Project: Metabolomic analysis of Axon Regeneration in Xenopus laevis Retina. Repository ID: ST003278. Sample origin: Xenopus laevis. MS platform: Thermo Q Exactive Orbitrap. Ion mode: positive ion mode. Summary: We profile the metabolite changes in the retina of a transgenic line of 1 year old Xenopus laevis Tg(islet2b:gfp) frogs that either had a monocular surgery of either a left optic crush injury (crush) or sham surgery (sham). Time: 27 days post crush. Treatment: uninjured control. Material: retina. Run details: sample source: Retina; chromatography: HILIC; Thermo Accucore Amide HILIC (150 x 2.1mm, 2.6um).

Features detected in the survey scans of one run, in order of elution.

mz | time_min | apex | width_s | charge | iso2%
393.2080 | 1.01 | 1.8e6 | 7 | 1 | -
517.3694 | 1.01 | 1.7e6 | 4 | - | -
547.3798 | 1.01 | 1.6e6 | 4 | 1 | -
489.3381 | 1.01 | 1.6e6 | 4 | 1 | -
654.3957 | 1.01 | 1.5e6 | 4 | - | -
664.4605 | 1.01 | 1.4e6 | 4 | 1 | -
630.4766 | 1.01 | 1.4e6 | 4 | 1 | -
520.3310 | 1.01 | 1.4e6 | 4 | - | -
575.4110 | 1.01 | 1.3e6 | 7 | - | -
698.4219 | 1.01 | 1.3e6 | 4 | - | -
658.5079 | 1.01 | 1.2e6 | 4 | 1 | -
533.3643 | 1.01 | 1.2e6 | 4 | - | -
616.4609 | 1.01 | 1.1e6 | 4 | - | -
460.3309 | 1.01 | 9.9e5 | 4 | - | -
708.4870 | 1.01 | 9.0e5 | 4 | - | -
561.3952 | 1.01 | 8.6e5 | 4 | - | -
644.4922 | 1.01 | 8.3e5 | 4 | - | -
196.2053 | 1.01 | 7.9e5 | 4 | - | -
591.4058 | 1.01 | 7.5e5 | 4 | - | -
132.0029 | 1.01 | 7.4e5 | 6 | - | -
674.5030 | 1.01 | 7.2e5 | 4 | - | -
868.5260 | 1.01 | 7.2e5 | 4 | - | -
547.2782 | 1.01 | 7.2e5 | 6 | - | -
605.4214 | 1.01 | 7.1e5 | 4 | - | -
659.5811 | 1.01 | 6.6e5 | 4 | - | -
577.3903 | 1.01 | 6.6e5 | 4 | - | -
702.5337 | 1.01 | 6.4e5 | 6 | - | -
742.4479 | 1.01 | 6.2e5 | 4 | - | -
688.5189 | 1.01 | 5.6e5 | 6 | - | -
680.4780 | 1.01 | 5.5e5 | 9 | 1 | -
449.3471 | 1.01 | 5.5e5 | 4 | - | -
584.4713 | 1.01 | 5.4e5 | 4 | - | -
540.4451 | 1.01 | 5.4e5 | 4 | - | -
441.3605 | 1.01 | 5.4e5 | 4 | - | -
504.3568 | 1.01 | 5.3e5 | 4 | - | -
809.4808 | 1.01 | 5.3e5 | 6 | 1 | -
182.1899 | 1.01 | 5.2e5 | 4 | - | -
496.4192 | 1.01 | 5.1e5 | 4 | - | -
721.5043 | 1.01 | 5.0e5 | 6 | 1 | -
603.3205 | 1.01 | 4.8e5 | 4 | - | -
786.4741 | 1.01 | 4.6e5 | 6 | - | -
752.5125 | 1.01 | 4.6e5 | 4 | - | -
527.3603 | 1.01 | 4.5e5 | 4 | - | -
698.5329 | 1.01 | 4.5e5 | 4 | - | -
452.3930 | 1.01 | 4.3e5 | 7 | - | -
352.1812 | 1.01 | 4.3e5 | 4 | - | -
660.4871 | 1.01 | 4.3e5 | 6 | - | -
590.4241 | 1.01 | 4.0e5 | 8 | - | -
283.1253 | 1.01 | 3.9e5 | 4 | - | -
718.5291 | 1.01 | 3.9e5 | 6 | - | -
708.5085 | 1.01 | 3.6e5 | 9 | - | -
572.3020 | 1.01 | 3.5e5 | 7 | - | -
500.2989 | 1.01 | 3.4e5 | 6 | - | -
678.4763 | 1.01 | 3.4e5 | 6 | - | -
580.3297 | 1.01 | 3.4e5 | 7 | - | -
350.1852 | 1.01 | 3.4e5 | 7 | - | -
523.3210 | 1.01 | 3.4e5 | 4 | - | -
102.1278 | 1.01 | 3.3e5 | 8 | - | -
704.5136 | 1.01 | 3.3e5 | 6 | - | -
568.4406 | 1.01 | 3.2e5 | 6 | - | -
656.3918 | 1.01 | 3.2e5 | 4 | - | -
263.1202 | 1.01 | 3.2e5 | 3 | - | -
634.4498 | 1.01 | 3.2e5 | 6 | - | -
231.1266 | 1.01 | 3.1e5 | 6 | - | -
350.3252 | 1.01 | 3.1e5 | 6 | - | -
525.2861 | 1.01 | 3.0e5 | 3 | - | -
541.3757 | 1.01 | 2.9e5 | 5 | - | -
946.7733 | 1.01 | 2.8e5 | 6 | - | -
90.9769 | 1.01 | 2.8e5 | 5 | - | -
485.1702 | 1.01 | 2.7e5 | 7 | - | -
425.2857 | 1.01 | 2.7e5 | 9 | - | -
652.4091 | 1.01 | 2.6e5 | 9 | - | -
268.2108 | 1.06 | 3.1e6 | 4 | - | -
299.1201 | 1.06 | 3.1e6 | 4 | 1 | -
233.2004 | 1.06 | 3.0e6 | 4 | 1 | -
432.2364 | 1.06 | 3.0e6 | 4 | 1 | -
349.1819 | 1.06 | 3.0e6 | 4 | - | -
273.1661 | 1.06 | 3.0e6 | 4 | 1 | -
438.3772 | 1.06 | 3.0e6 | 4 | 1 | -
346.3090 | 1.06 | 2.8e6 | 4 | 1 | -
421.3156 | 1.06 | 2.8e6 | 4 | 1 | -
429.3170 | 1.06 | 2.8e6 | 4 | 1 | -
453.1657 | 1.06 | 2.7e6 | 4 | - | -
219.0943 | 1.06 | 2.7e6 | 4 | - | -
95.0606 | 1.06 | 2.4e6 | 5 | - | -
146.9798 | 1.06 | 2.4e6 | 3 | - | -
547.3586 | 1.06 | 2.4e6 | 4 | 1 | -
410.3460 | 1.06 | 2.3e6 | 4 | 1 | -
399.3065 | 1.06 | 2.3e6 | 4 | 1 | -
300.2005 | 1.06 | 2.3e6 | 4 | - | -
401.2858 | 1.06 | 2.2e6 | 4 | 1 | -
445.3119 | 1.06 | 2.2e6 | 4 | 1 | -
440.3566 | 1.06 | 2.2e6 | 7 | - | -
394.3512 | 1.06 | 2.2e6 | 4 | 1 | -
173.1068 | 1.06 | 2.1e6 | 4 | - | -
409.1818 | 1.06 | 2.1e6 | 4 | - | -
321.1297 | 1.06 | 2.1e6 | 4 | - | -
503.3535 | 1.06 | 2.0e6 | 7 | - | -
631.2986 | 1.06 | 2.0e6 | 4 | 1 | 35
371.2753 | 1.06 | 2.0e6 | 4 | 1 | -
